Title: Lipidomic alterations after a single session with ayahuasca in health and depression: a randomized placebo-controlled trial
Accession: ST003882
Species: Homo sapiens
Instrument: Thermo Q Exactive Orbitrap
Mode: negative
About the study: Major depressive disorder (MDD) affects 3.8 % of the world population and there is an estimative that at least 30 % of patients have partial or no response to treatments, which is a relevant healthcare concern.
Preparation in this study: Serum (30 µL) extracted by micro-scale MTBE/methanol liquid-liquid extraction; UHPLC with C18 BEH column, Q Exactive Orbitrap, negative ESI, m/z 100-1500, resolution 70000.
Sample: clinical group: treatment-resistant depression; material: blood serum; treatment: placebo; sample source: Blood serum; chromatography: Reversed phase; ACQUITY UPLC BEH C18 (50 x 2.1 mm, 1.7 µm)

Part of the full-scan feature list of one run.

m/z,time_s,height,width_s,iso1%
329.1972,683,1.7e5,16,-
362.9819,683,3.5e5,45,-
807.6206,683,3.3e5,12,-
350.9478,683,3.0e5,84,-
224.0234,683,2.5e5,9,-
269.1398,683,2.3e5,9,-
336.9646,683,1.9e5,7,-
409.3324,683,1.8e5,5,-
519.2407,684,2.5e5,9,-
355.1763,684,1.9e5,14,-
521.5304,685,3.2e5,17,-
159.1026,685,2.2e5,8,-
484.3123,685,2.1e5,7,-
661.6873,686,5.1e5,7,53
101.0608,686,2.3e5,20,-
182.9886,686,1.9e5,7,-
377.2185,686,1.9e5,12,-
591.3187,686,2.8e5,18,-
885.9008,686,2.5e5,9,-
535.5458,686,2.5e5,9,-
670.5738,686,2.4e5,43,-
287.0448,686,2.4e5,48,-
619.3000,686,2.3e5,8,-
700.6177,686,2.3e5,6,-
687.5719,686,2.2e5,7,-
112.0769,686,1.9e5,10,-
591.5715,686,1.9e5,8,-
355.2128,686,1.6e5,7,-
675.7026,687,4.7e5,9,52
547.3118,687,3.0e5,46,-
495.4422,687,2.1e5,9,-
585.3306,687,2.0e5,10,-
475.2910,688,1.7e5,6,-
699.6153,689,4.8e5,21,-
358.9620,689,2.7e5,59,-
419.2653,689,2.3e5,11,-
170.9113,689,2.2e5,5,-
335.1268,689,2.0e5,12,-
110.9758,689,1.8e5,11,-
396.1467,689,1.7e5,4,-
465.9869,689,2.4e5,12,-
485.3085,689,2.3e5,10,-
327.2178,689,2.1e5,9,-
321.1557,689,2.0e5,19,-
418.2161,689,1.7e5,10,-
202.0296,690,2.7e5,6,-
125.0972,690,2.3e5,30,-
419.2399,690,2.2e5,11,-
848.6542,690,2.2e5,12,-
487.2551,690,2.2e5,10,-
371.2803,690,2.0e5,6,-
520.9709,690,1.9e5,6,-
703.7340,691,3.5e5,8,-
549.5618,691,3.0e5,12,-
423.4209,691,2.1e5,13,-
199.0528,691,2.0e5,7,-
351.2519,691,2.0e5,25,-
165.0669,691,2.0e5,9,-
203.9827,691,1.4e5,6,-
523.2560,691,2.1e5,9,-
299.2229,691,2.1e5,22,-
365.2362,691,2.0e5,8,-
501.3072,691,1.9e5,9,-
819.5950,691,1.8e5,11,-
206.1552,691,1.7e5,5,-
320.1098,691,1.6e5,7,-
668.6019,691,1.5e5,3,-
717.7495,692,3.7e5,9,61
537.4886,692,1.6e5,7,-
847.6519,693,2.7e5,16,-
359.2441,693,1.8e5,24,-
394.2708,693,1.8e5,14,-
279.9180,694,4.3e5,4,-
239.1286,694,3.2e5,29,-
306.0266,694,2.1e5,10,-
477.2705,694,1.9e5,6,-
341.1373,694,1.9e5,13,-
229.1807,694,3.0e5,9,-
627.0182,694,2.1e5,17,-
355.2125,694,1.6e5,4,-
745.7812,695,3.5e5,8,-
297.1704,695,1.7e5,9,-
360.9768,695,1.7e5,7,-
511.3313,695,1.6e5,7,-
577.5927,696,3.1e5,7,-
311.1501,696,2.7e5,15,-
369.1919,696,2.6e5,8,-
517.3015,696,2.6e5,48,-
351.1217,696,2.3e5,15,-
135.0452,697,2.3e5,20,-
418.2159,697,2.2e5,11,-
143.0349,697,1.9e5,15,-
476.9833,697,1.9e5,5,-
281.1742,697,1.6e5,5,-
217.0139,697,3.8e5,59,-
389.2907,697,3.1e5,70,-
759.7962,697,2.9e5,6,-
194.9887,697,2.9e5,34,-
621.0016,697,2.8e5,42,-
411.1790,697,2.2e5,12,-
198.9756,697,2.0e5,20,-
126.9051,697,2.0e5,7,-
301.2022,698,3.8e5,96,-
276.9588,698,3.2e5,81,-
408.1898,698,2.9e5,40,-
301.0108,698,2.5e5,15,-
382.3410,698,2.1e5,8,-
467.3743,698,2.1e5,12,-
318.9956,698,1.8e5,9,-
377.9668,698,1.7e5,7,-
140.9723,698,1.6e5,12,-
397.1994,698,1.5e5,5,-
116.9286,699,2.5e5,28,-
531.3175,699,2.4e5,26,-
257.2396,699,2.0e5,12,-
396.1466,699,1.6e5,8,-
489.1911,699,2.1e5,18,-
410.1634,699,2.0e5,12,-
313.2750,700,1.9e5,5,-
171.0664,701,2.5e5,26,-
144.1111,701,2.1e5,29,-
433.2085,702,4.2e5,66,-
231.0874,702,2.8e5,28,-
141.0124,702,2.5e5,14,-
349.1421,702,2.1e5,6,-
253.1078,702,2.0e5,4,-
424.3882,702,1.9e5,3,-
110.9758,702,1.9e5,3,-
339.1578,702,1.8e5,8,-
517.2651,702,2.2e5,13,-
149.0607,702,2.1e5,24,-
243.0873,702,2.0e5,13,-
605.6242,702,2.0e5,7,-
591.3181,702,2.0e5,11,-
335.1268,702,1.8e5,5,-
320.1099,703,2.2e5,7,-
213.0769,703,2.0e5,17,-
477.2705,704,3.0e5,20,-
227.0537,704,2.4e5,8,-
341.1606,704,2.2e5,17,-
533.2959,704,2.1e5,13,-
1164.8954,704,1.9e5,7,-
341.3062,704,1.5e5,6,-
241.1810,704,3.6e5,10,-
172.1425,704,3.2e5,121,-
357.1560,704,2.4e5,23,-
487.2549,704,2.2e5,14,-
150.0018,704,1.9e5,9,-
269.1030,704,1.6e5,4,-
125.0432,705,2.4e5,30,-
357.2285,705,2.2e5,19,-
501.2714,705,2.0e5,4,-
306.0266,705,1.4e5,5,-
202.9969,706,1.9e5,7,-
385.1874,707,3.4e5,86,-
509.3548,707,2.9e5,21,-
243.1965,707,2.4e5,23,-
325.1422,707,2.0e5,7,-
380.1573,707,1.8e5,6,-
169.0506,707,1.6e5,6,-
791.5428,707,3.5e5,19,-
126.0924,707,1.4e5,7,-
367.2854,708,3.1e5,69,-
355.1761,708,2.8e5,17,-
159.1027,708,2.5e5,11,-
385.2597,708,2.5e5,77,-
300.0809,708,2.0e5,6,-
377.9669,708,1.8e5,6,-
233.1031,708,1.8e5,9,-
217.0883,708,1.5e5,11,-
485.3090,709,2.5e5,14,-
281.1747,709,2.3e5,16,-
431.2652,709,2.2e5,19,-
313.2749,709,2.1e5,6,-
353.2160,709,2.0e5,6,-
495.2247,709,1.8e5,4,-
353.1734,709,1.8e5,11,-
207.0663,709,1.5e5,4,-
311.2956,710,4.8e5,70,-
422.3022,710,3.4e5,38,-
273.0983,710,3.0e5,32,-
447.2713,710,2.7e5,19,-
423.4207,710,2.6e5,10,-
668.6030,710,2.6e5,11,-
389.1822,710,4.9e5,88,-
289.1659,710,3.6e5,27,-
531.2824,710,3.0e5,68,-
255.1604,710,2.5e5,107,-
197.1183,710,2.0e5,6,-
375.1665,711,4.6e5,79,-
283.1185,711,2.6e5,14,-
519.1491,711,2.5e5,59,-
145.0869,711,1.7e5,10,-
698.5131,712,4.1e5,18,59
270.2523,712,3.9e5,61,-
269.1762,712,3.4e5,91,-
199.1341,712,3.2e5,93,-
387.1662,712,3.0e5,104,-
211.0977,712,2.9e5,43,-
299.2229,712,2.8e5,79,-
724.5286,712,2.6e5,15,-
643.5549,712,2.4e5,14,-
467.3742,712,2.4e5,6,-
101.0608,712,2.3e5,33,-
337.1423,712,2.2e5,13,-
489.1910,712,2.1e5,9,-
419.2399,712,2.1e5,6,-
329.1972,712,2.0e5,24,-
313.2022,712,1.9e5,9,-
382.3409,712,1.8e5,12,-
465.4311,712,5.0e5,65,-
415.1975,712,3.9e5,61,-
459.3272,712,3.8e5,34,-
419.2284,712,3.6e5,102,-
447.2237,712,3.5e5,58,-
684.5979,712,3.4e5,79,-
285.1709,712,3.1e5,48,-
373.2233,712,2.8e5,100,-
137.0608,712,2.3e5,74,-
467.2053,712,2.2e5,29,-
341.3061,712,2.0e5,14,-
257.0519,712,2.0e5,12,-
425.3638,712,2.0e5,10,-
399.2753,712,1.9e5,23,-
489.2332,712,1.9e5,12,-
403.1972,713,5.2e5,83,-
371.2076,713,4.2e5,102,-
315.1811,713,4.1e5,77,-
366.2707,713,4.1e5,103,-
660.5535,713,3.6e5,51,-
433.2443,713,3.2e5,85,-
327.1907,713,3.2e5,58,-
501.3069,713,2.9e5,12,-
369.1279,713,2.9e5,34,-
445.2080,713,2.8e5,60,-
487.2908,713,2.7e5,62,-
371.2803,713,2.6e5,54,-
282.2523,713,2.6e5,25,-
341.1604,713,2.6e5,7,-
127.0401,713,2.5e5,47,-
410.1635,713,2.5e5,13,-
450.1983,713,2.4e5,14,-
247.1186,713,2.3e5,22,-
451.3796,713,1.9e5,8,-
494.2243,713,1.9e5,8,-
242.2208,714,4.3e5,87,-
419.2652,714,3.5e5,56,-
206.9945,714,3.2e5,70,-
459.2239,714,2.5e5,48,-
269.1396,714,2.5e5,105,-
267.1239,714,2.4e5,22,-
464.0157,714,2.2e5,33,-
186.1136,715,5.2e5,96,-
345.2283,715,4.6e5,48,-
303.1815,715,3.8e5,61,-
399.2026,715,3.6e5,77,-
311.2593,715,3.1e5,82,-
321.1556,715,3.0e5,80,-
401.2545,715,2.6e5,79,-
352.9292,715,1.6e5,5,-
187.0976,715,4.5e5,82,-
323.2208,715,2.9e5,98,-
112.0768,715,2.6e5,17,-
359.2440,715,2.6e5,10,-
311.1857,715,2.4e5,7,-
291.1450,715,2.0e5,8,-
117.0558,715,2.0e5,17,-
325.1060,715,1.8e5,7,-
475.2551,716,4.9e5,63,-
301.1295,716,4.4e5,86,-
287.1138,716,4.1e5,105,-
383.2804,716,3.4e5,85,-
471.2599,716,2.9e5,19,-
194.9887,716,2.5e5,13,-
253.1077,716,2.4e5,3,-
369.1686,716,2.2e5,9,-
507.4781,717,4.4e5,70,-
245.1394,717,2.9e5,39,-
253.1437,717,2.7e5,76,-
409.4051,717,2.1e5,25,-
353.1992,717,2.1e5,7,-
215.0100,717,1.5e5,6,-
399.2389,717,4.1e5,68,-
371.1714,717,3.9e5,95,-
561.3268,717,3.4e5,20,-
311.2229,717,3.1e5,87,-
313.1297,717,2.9e5,104,-
261.1709,717,2.5e5,14,-
499.2913,717,2.0e5,4,-
424.3878,717,1.9e5,5,-
421.2446,717,1.9e5,10,-
233.1031,717,1.9e5,4,-
135.0453,717,1.6e5,7,-
227.1290,718,4.2e5,87,-
347.1714,718,3.9e5,88,-
173.1183,718,3.8e5,118,-
403.2702,718,3.2e5,102,-
173.0819,718,3.2e5,101,-
333.1920,718,3.1e5,92,-
418.2157,718,3.0e5,27,-
340.2938,718,2.9e5,64,-
243.0874,718,2.9e5,95,-
457.2809,718,2.8e5,91,-
197.9632,718,2.6e5,22,-
377.2183,718,2.5e5,35,-
165.0669,718,2.2e5,29,-
461.3125,718,2.1e5,6,-
144.1110,718,2.0e5,14,-
214.1086,718,2.0e5,22,-
818.5909,718,1.9e5,9,-
466.4344,718,1.7e5,12,-
377.1822,718,1.7e5,19,-
257.2124,719,3.9e5,64,-
287.1866,719,3.7e5,116,-
296.0655,719,3.0e5,87,-
487.2545,719,2.3e5,44,-
447.2712,719,2.0e5,4,-
355.2126,719,1.9e5,8,-
475.1753,719,1.9e5,6,-
113.0609,720,4.5e5,77,-
453.3951,720,3.0e5,95,-
495.4418,720,2.6e5,52,-
352.2130,720,2.6e5,45,-
387.2753,720,2.3e5,14,-
517.2654,720,2.2e5,12,-
369.1918,720,2.2e5,19,-
366.9935,720,2.1e5,9,-
126.0924,720,2.0e5,16,-
225.1135,720,5.2e5,102,-
283.1553,720,4.0e5,69,-
229.1808,720,3.1e5,90,-
443.2287,720,2.7e5,12,-
159.1026,720,2.6e5,85,-
365.2363,720,1.9e5,12,-
333.1556,721,5.1e5,95,-
203.0926,721,3.1e5,9,-
257.1761,721,2.8e5,95,-
425.3639,721,2.3e5,7,-
621.0011,721,2.3e5,12,-
207.0663,721,1.9e5,10,-
141.0921,721,1.8e5,4,-
389.2183,722,3.7e5,80,-
489.2705,722,3.4e5,74,-
319.1399,722,3.2e5,96,-
261.1345,722,3.1e5,95,-
357.2284,722,2.8e5,56,-
397.1623,722,2.5e5,8,-
397.2238,722,2.1e5,9,-
395.1661,722,1.9e5,6,-
419.1922,722,1.9e5,7,-
591.5717,722,1.6e5,4,-
215.1290,723,5.1e5,44,-
228.2050,723,4.6e5,87,-
239.1290,723,4.2e5,77,-
475.2911,723,2.7e5,43,-
125.0972,723,2.6e5,78,-
231.1238,723,2.6e5,25,-
197.0821,723,2.5e5,14,-
395.1838,723,2.4e5,9,-
353.3061,723,2.3e5,67,-
269.1031,723,2.0e5,10,-
432.9509,723,1.7e5,6,-
413.3272,723,1.6e5,12,-
363.2028,723,4.9e5,81,-
241.0715,723,3.1e5,9,-
309.2052,723,3.0e5,110,-
355.1764,723,2.9e5,13,-
283.2282,723,2.6e5,61,-
509.3579,723,2.5e5,9,-
166.0874,723,2.5e5,97,-
436.1824,723,2.3e5,12,-
382.3410,723,2.2e5,46,-
317.1243,723,2.2e5,39,-
491.2491,723,2.0e5,13,-
431.1915,723,1.9e5,4,-
501.3068,723,1.8e5,4,-
381.2626,724,4.9e5,112,-
303.1451,724,4.6e5,67,-
313.2387,724,4.4e5,21,-
339.3267,724,4.3e5,92,-
341.2334,724,4.2e5,32,-
361.2234,724,3.9e5,69,-
429.2493,724,3.3e5,17,-
327.2178,724,2.6e5,66,-
431.2650,724,2.2e5,12,-
477.2701,724,2.0e5,16,-
369.2646,724,2.0e5,11,-
289.1294,725,4.7e5,87,-
229.1444,725,4.0e5,73,-
227.0926,725,3.9e5,120,-
379.1977,725,3.1e5,56,-
467.2056,725,2.8e5,14,-
243.1965,725,2.3e5,10,-
441.2860,725,2.0e5,5,-
536.2712,725,2.0e5,7,-
478.2295,725,1.9e5,6,-
351.2519,725,1.6e5,6,-
445.2443,725,4.4e5,35,-
211.1340,725,3.9e5,64,-
155.1078,725,3.7e5,103,-
